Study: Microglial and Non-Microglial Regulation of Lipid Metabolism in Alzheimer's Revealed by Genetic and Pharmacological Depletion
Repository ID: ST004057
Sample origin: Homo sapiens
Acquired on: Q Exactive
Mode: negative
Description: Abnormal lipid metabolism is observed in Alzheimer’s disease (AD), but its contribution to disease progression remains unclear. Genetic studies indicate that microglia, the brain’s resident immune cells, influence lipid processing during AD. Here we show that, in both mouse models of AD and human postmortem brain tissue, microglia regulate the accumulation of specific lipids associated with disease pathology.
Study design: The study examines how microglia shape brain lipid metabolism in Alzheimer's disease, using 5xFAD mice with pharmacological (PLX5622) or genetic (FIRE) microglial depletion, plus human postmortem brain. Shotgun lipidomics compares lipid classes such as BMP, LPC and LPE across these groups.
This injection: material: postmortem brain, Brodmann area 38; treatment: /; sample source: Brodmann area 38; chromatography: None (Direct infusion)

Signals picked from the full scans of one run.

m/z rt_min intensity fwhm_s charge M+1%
759.494 1.23 6.3e4 9 - -
777.520 1.23 5.9e4 12 - -
715.501 1.23 5.8e4 8 - -
718.387 1.23 4.8e4 4 - -
868.943 1.23 4.4e4 9 - -
792.930 1.24 6.2e4 6 - -
712.434 1.25 7.4e4 7 - -
759.973 1.25 7.2e4 10 - -
900.515 1.25 6.8e4 4 - -
643.428 1.25 6.6e4 27 - -
807.567 1.26 7.5e4 14 - -
864.495 1.26 6.0e4 12 - -
827.513 1.26 5.9e4 11 - -
598.355 1.26 5.4e4 3 - -
849.504 1.26 4.5e4 5 - -
651.401 1.26 7.1e4 9 - -
996.555 1.27 7.7e4 42 - -
744.511 1.27 7.6e4 11 - -
581.509 1.27 7.4e4 6 - -
741.010 1.27 7.4e4 7 - -
786.557 1.27 7.2e4 4 - -
844.539 1.27 7.1e4 6 - -
583.467 1.27 7.0e4 13 - -
580.860 1.27 6.8e4 5 - -
701.989 1.27 6.6e4 14 - -
777.504 1.27 6.6e4 8 - -
602.340 1.27 6.4e4 8 - -
753.011 1.27 6.2e4 3 - -
731.497 1.27 5.9e4 5 - -
717.465 1.27 5.7e4 7 - -
834.261 1.27 5.7e4 15 - -
608.315 1.27 5.1e4 7 - -
900.515 1.28 7.8e4 6 - -
805.551 1.28 5.4e4 8 - -
773.987 1.28 5.4e4 11 - -
846.784 1.29 7.2e4 7 - -
915.580 1.29 6.9e4 20 - -
753.988 1.29 6.4e4 2 - -
619.377 1.29 6.4e4 7 - -
963.482 1.29 5.8e4 18 - -
893.529 1.32 6.2e4 18 - -
678.401 1.33 7.8e4 6 - -
781.513 1.33 6.9e4 11 - -
563.499 1.33 6.0e4 12 - -
579.273 1.33 5.9e4 9 - -
723.450 1.33 5.9e4 28 - -
584.351 1.33 7.7e4 20 - -
938.825 1.33 7.5e4 16 - -
844.539 1.33 7.4e4 6 - -
960.927 1.33 6.7e4 19 - -
869.528 1.33 6.6e4 10 - -
742.933 1.33 6.4e4 9 - -
682.440 1.33 5.9e4 27 - -
709.937 1.33 5.7e4 4 - -
835.567 1.33 5.6e4 17 - -
718.387 1.33 4.4e4 4 - -
794.499 1.33 4.0e4 4 - -
618.875 1.34 7.8e4 15 - -
809.566 1.34 7.3e4 24 - -
818.498 1.34 6.9e4 11 - -
701.487 1.34 6.4e4 4 - -
752.553 1.34 6.1e4 10 - -
576.948 1.34 6.1e4 7 - -
843.586 1.34 6.0e4 6 - -
968.935 1.34 5.8e4 8 - -
934.522 1.34 4.9e4 6 - -
759.530 1.34 4.4e4 5 - -
752.545 1.35 7.6e4 21 - -
608.280 1.35 7.2e4 2 - -
783.494 1.35 7.2e4 18 - -
593.231 1.35 5.7e4 4 - -
876.928 1.36 6.8e4 3 - -
854.546 1.36 5.4e4 3 - -
868.942 1.36 5.2e4 5 - -
766.564 1.36 5.0e4 6 - -
626.946 1.36 4.5e4 6 - -
591.224 1.37 7.0e4 13 - -
943.795 1.37 4.8e4 3 - -
872.529 1.39 6.3e4 16 - -
753.010 1.39 5.4e4 4 - -
841.529 1.39 5.0e4 2 - -
743.536 1.40 5.0e4 4 - -
581.867 1.41 5.2e4 5 - -
906.514 1.41 4.4e4 8 - -
566.537 1.41 3.9e4 4 - -
706.387 1.42 4.7e4 7 - -
777.520 1.42 4.3e4 5 - -
674.479 1.43 5.4e4 6 - -
821.849 1.43 5.0e4 5 - -
721.331 1.43 4.8e4 7 - -
844.599 1.43 4.6e4 8 - -
672.454 1.44 5.5e4 5 - -
636.346 1.44 4.7e4 5 - -
914.631 1.45 7.4e4 9 - -
807.567 1.45 6.6e4 8 - -
659.380 1.45 6.1e4 12 - -
881.492 1.45 5.9e4 7 - -
842.496 1.46 6.4e4 7 - -
701.414 1.46 5.7e4 8 - -
852.527 1.46 5.5e4 6 - -
